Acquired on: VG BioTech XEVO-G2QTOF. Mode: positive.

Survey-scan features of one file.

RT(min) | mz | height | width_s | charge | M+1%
7.46 | 110.019 | 3.2e2 | 11 | - | -
7.46 | 537.245 | 2.4e2 | 5 | - | -
7.47 | 163.038 | 4.0e2 | 6 | - | -
7.47 | 184.987 | 3.9e2 | 6 | - | -
7.47 | 156.989 | 1.3e2 | 4 | - | -
7.48 | 450.236 | 2.7e2 | 4 | - | -
7.48 | 91.503 | 1.3e2 | 5 | - | -
7.48 | 512.297 | 3.3e2 | 2 | 1 | 35
7.48 | 505.197 | 2.9e2 | 4 | - | -
7.48 | 169.976 | 1.5e2 | 12 | - | -
7.48 | 253.217 | 1.2e2 | 7 | - | -
7.49 | 90.506 | 2.5e2 | 7 | - | -
7.49 | 149.930 | 1.7e2 | 4 | - | -
7.49 | 295.233 | 1.6e2 | 2 | - | -
7.49 | 94.046 | 1.5e2 | 2 | - | -
7.49 | 130.007 | 2.9e2 | 6 | - | -
7.49 | 648.211 | 2.3e2 | 1 | - | -
7.49 | 512.307 | 1.8e2 | 3 | - | -
7.49 | 112.519 | 1.7e2 | 3 | - | -
7.50 | 484.278 | 2.5e2 | 1 | - | -
7.50 | 505.207 | 2.8e2 | 2 | - | -
7.50 | 519.241 | 2.0e2 | 3 | - | -
7.50 | 130.050 | 1.7e2 | 5 | - | -
7.50 | 425.125 | 1.2e2 | 3 | - | -
7.51 | 388.191 | 1.2e2 | 3 | - | -
7.51 | 190.959 | 1.9e2 | 2 | - | -
7.51 | 186.954 | 1.2e2 | 2 | - | -
7.51 | 387.177 | 4.2e2 | 4 | - | -
7.51 | 449.108 | 3.9e2 | 2 | - | -
7.51 | 425.139 | 1.9e2 | 3 | - | -
7.52 | 432.238 | 1.8e2 | 4 | 1 | 29
7.52 | 130.967 | 1.6e2 | 1 | - | -
7.52 | 90.503 | 2.0e2 | 6 | - | -
7.52 | 186.979 | 2.0e2 | 2 | - | -
7.52 | 188.956 | 1.3e2 | 5 | - | -
7.53 | 139.987 | 1.9e2 | 5 | - | -
7.53 | 251.205 | 1.3e2 | 4 | - | -
7.53 | 147.934 | 1.3e2 | 3 | - | -
7.53 | 224.165 | 5.2e2 | 6 | - | -
7.53 | 142.121 | 1.6e2 | 3 | - | -
7.53 | 165.987 | 1.3e2 | 3 | - | -
7.54 | 111.521 | 2.8e2 | 5 | - | -
7.54 | 182.963 | 1.2e2 | 3 | - | -
7.54 | 143.037 | 1.5e2 | 5 | - | -
7.54 | 185.153 | 1.2e2 | 4 | - | -
7.55 | 186.957 | 1.5e2 | 8 | - | -
7.55 | 316.284 | 5.1e2 | 3 | - | -
7.55 | 140.995 | 1.4e2 | 2 | - | -
7.55 | 156.991 | 1.4e2 | 4 | - | -
7.56 | 147.929 | 1.7e2 | 4 | - | -
7.56 | 251.200 | 1.7e2 | 5 | - | -
7.56 | 213.180 | 1.4e2 | 2 | - | -
7.59 | 113.100 | 1.5e2 | 3 | - | -
7.59 | 130.046 | 1.5e2 | 4 | - | -
7.59 | 139.989 | 2.4e2 | 4 | - | -
7.59 | 110.022 | 1.9e2 | 4 | - | -
7.59 | 188.959 | 1.3e2 | 3 | - | -
7.60 | 153.128 | 2.5e2 | 3 | - | -
7.60 | 355.097 | 1.5e2 | 8 | - | -
7.60 | 185.151 | 2.2e2 | 1 | - | -
7.60 | 131.534 | 1.4e2 | 2 | - | -
7.61 | 184.986 | 3.0e2 | 2 | - | -
7.61 | 111.519 | 2.5e2 | 3 | - | -
7.61 | 113.017 | 1.9e2 | 4 | - | -
7.61 | 253.217 | 1.7e2 | 5 | - | -
7.61 | 149.130 | 1.2e2 | 4 | - | -
7.61 | 153.138 | 1.3e2 | 3 | - | -
7.61 | 251.207 | 1.2e2 | 2 | - | -
7.62 | 223.990 | 2.0e2 | 3 | - | -
7.62 | 242.287 | 3.1e2 | 1 | - | -
7.62 | 186.956 | 1.5e2 | 2 | - | -
7.63 | 171.137 | 1.4e2 | 5 | - | -
7.63 | 450.109 | 1.4e2 | 2 | - | -
7.64 | 225.190 | 1.9e2 | 1 | - | -
7.65 | 111.520 | 2.9e2 | 2 | - | -
7.65 | 142.122 | 1.8e2 | 1 | - | -
7.65 | 143.038 | 1.6e2 | 4 | - | -
7.65 | 113.016 | 1.6e2 | 2 | - | -
7.65 | 128.951 | 1.5e2 | 1 | - | -
7.65 | 139.987 | 2.9e2 | 4 | - | -
7.65 | 169.978 | 1.9e2 | 2 | - | -
7.65 | 148.060 | 1.7e2 | 6 | - | -
7.65 | 112.519 | 1.5e2 | 2 | - | -
7.65 | 449.104 | 2.6e2 | 4 | - | -
7.65 | 269.208 | 1.6e2 | 3 | - | -
7.66 | 186.981 | 1.6e2 | 7 | - | -
7.66 | 91.506 | 1.4e2 | 4 | - | -
7.66 | 130.008 | 2.6e2 | 7 | - | -
7.66 | 251.198 | 1.3e2 | 1 | - | -
7.67 | 188.956 | 1.8e2 | 6 | - | -
7.67 | 149.927 | 1.3e2 | 3 | - | -
7.67 | 147.928 | 1.2e2 | 1 | - | -
7.67 | 143.041 | 1.2e2 | 2 | - | -
7.68 | 163.038 | 4.8e2 | 13 | - | -
7.68 | 188.952 | 1.3e2 | 3 | - | -
7.69 | 355.115 | 1.3e2 | 5 | - | -
7.70 | 494.181 | 4.0e2 | 7 | - | -
7.70 | 269.214 | 1.2e2 | 8 | - | -
7.70 | 158.986 | 1.2e2 | 3 | - | -
7.71 | 556.254 | 4.6e2 | 5 | - | -
7.71 | 1049.854 | 4.3e2 | 4 | - | -
7.71 | 325.586 | 3.6e2 | 6 | - | -
7.71 | 475.177 | 3.6e2 | 5 | - | -
7.71 | 1060.341 | 2.8e2 | 6 | - | -
7.71 | 328.626 | 2.1e2 | 5 | - | -
7.71 | 1075.314 | 2.0e2 | 6 | - | -
7.71 | 303.573 | 1.6e2 | 7 | - | -
7.71 | 316.601 | 1.2e2 | 7 | - | -
7.75 | 308.116 | 5.3e2 | 5 | - | -
7.75 | 305.573 | 3.8e2 | 6 | - | -
7.75 | 345.600 | 2.8e2 | 6 | - | -
7.75 | 112.517 | 1.7e2 | 7 | - | -
7.77 | 455.277 | 3.4e2 | 2 | - | -
7.77 | 594.190 | 1.5e2 | 6 | - | -
7.78 | 308.613 | 3.1e2 | 6 | - | -
7.78 | 184.983 | 1.8e2 | 5 | - | -
7.78 | 153.127 | 1.3e2 | 4 | - | -
7.79 | 197.157 | 1.2e2 | 8 | - | -
7.80 | 113.016 | 2.5e2 | 7 | - | -
7.81 | 131.533 | 1.5e2 | 7 | - | -
7.81 | 110.021 | 1.4e2 | 1 | - | -
7.81 | 94.044 | 1.4e2 | 2 | - | -
7.81 | 190.959 | 1.3e2 | 3 | - | -
7.82 | 128.108 | 1.2e2 | 5 | - | -
7.82 | 493.182 | 2.6e2 | 2 | - | -
7.82 | 112.517 | 1.4e2 | 4 | - | -
7.82 | 169.977 | 1.4e2 | 8 | - | -
7.83 | 90.505 | 3.4e2 | 12 | - | -
7.83 | 149.930 | 2.1e2 | 9 | - | -
7.83 | 181.157 | 1.4e2 | 3 | - | -
7.83 | 199.987 | 1.3e2 | 2 | - | -
7.83 | 130.006 | 3.2e2 | 6 | - | -
7.83 | 224.168 | 2.7e2 | 2 | - | -
7.83 | 130.965 | 1.7e2 | 2 | - | -
7.83 | 269.205 | 1.7e2 | 2 | - | -
7.84 | 224.162 | 3.7e2 | 2 | - | -
7.84 | 91.504 | 1.5e2 | 2 | - | -
7.86 | 269.210 | 1.7e2 | 4 | - | -
7.86 | 153.127 | 1.6e2 | 4 | - | -
7.86 | 281.251 | 1.5e2 | 7 | - | -
7.86 | 165.981 | 1.2e2 | 4 | - | -
7.87 | 163.034 | 3.1e2 | 4 | - | -
7.89 | 295.230 | 1.4e2 | 3 | - | -
7.89 | 171.143 | 1.3e2 | 2 | - | -
7.89 | 527.192 | 1.2e2 | 3 | - | -
7.90 | 112.519 | 1.6e2 | 3 | - | -
7.92 | 213.186 | 1.4e2 | 6 | - | -
7.92 | 130.009 | 2.1e2 | 2 | - | -
7.92 | 128.951 | 1.8e2 | 1 | - | -
7.92 | 199.168 | 1.6e2 | 4 | - | -
7.92 | 295.220 | 1.3e2 | 4 | - | -
7.92 | 111.520 | 2.8e2 | 5 | - | -
7.92 | 147.932 | 1.8e2 | 4 | - | -
7.92 | 182.961 | 1.7e2 | 3 | - | -
7.92 | 128.107 | 1.4e2 | 2 | - | -
7.92 | 281.257 | 1.2e2 | 1 | - | -
7.93 | 130.966 | 1.6e2 | 5 | - | -
7.93 | 156.990 | 1.6e2 | 4 | - | -
7.93 | 165.981 | 1.4e2 | 1 | - | -
7.94 | 91.504 | 2.4e2 | 2 | - | -
7.94 | 141.983 | 1.5e2 | 8 | - | -
7.94 | 269.212 | 1.5e2 | 2 | - | -
7.94 | 213.180 | 1.5e2 | 1 | - | -
7.94 | 169.978 | 1.4e2 | 4 | - | -
7.94 | 184.983 | 3.1e2 | 2 | - | -
7.95 | 110.018 | 3.4e2 | 2 | - | -
7.95 | 130.006 | 2.3e2 | 2 | - | -
7.95 | 148.059 | 1.2e2 | 2 | - | -
7.96 | 142.121 | 1.9e2 | 1 | - | -
7.97 | 511.198 | 4.7e2 | 4 | 1 | 31
7.97 | 648.222 | 1.3e2 | 2 | - | -
7.98 | 190.959 | 2.0e2 | 2 | - | -
7.98 | 269.212 | 1.9e2 | 3 | - | -
7.98 | 130.050 | 1.7e2 | 5 | - | -
7.98 | 94.045 | 1.6e2 | 3 | - | -
7.98 | 281.245 | 3.7e2 | 6 | - | -
7.98 | 147.931 | 1.6e2 | 3 | - | -
7.99 | 186.978 | 1.7e2 | 1 | - | -
7.99 | 186.986 | 1.6e2 | 1 | - | -
7.99 | 147.075 | 1.2e2 | 2 | - | -
8.00 | 151.035 | 1.3e2 | 8 | - | -
8.01 | 199.169 | 1.6e2 | 2 | - | -
8.01 | 113.100 | 1.4e2 | 3 | - | -
8.01 | 148.062 | 1.3e2 | 2 | - | -
8.02 | 186.982 | 1.4e2 | 2 | - | -
8.02 | 511.200 | 2.9e2 | 4 | 1 | 23
8.02 | 190.959 | 1.7e2 | 6 | - | -
8.02 | 182.984 | 1.2e2 | 1 | - | -
8.02 | 279.231 | 1.2e2 | 2 | - | -
8.02 | 158.986 | 1.2e2 | 4 | - | -
8.03 | 223.989 | 2.0e2 | 5 | - | -
8.04 | 184.987 | 3.1e2 | 4 | - | -
8.04 | 143.038 | 1.5e2 | 3 | - | -
8.04 | 295.234 | 1.5e2 | 1 | - | -
8.04 | 90.505 | 3.8e2 | 3 | - | -
8.04 | 130.967 | 1.7e2 | 3 | - | -
8.04 | 113.015 | 1.7e2 | 4 | - | -
8.04 | 355.093 | 1.4e2 | 4 | - | -
8.06 | 110.020 | 2.8e2 | 9 | - | -
8.06 | 112.519 | 2.6e2 | 3 | - | -
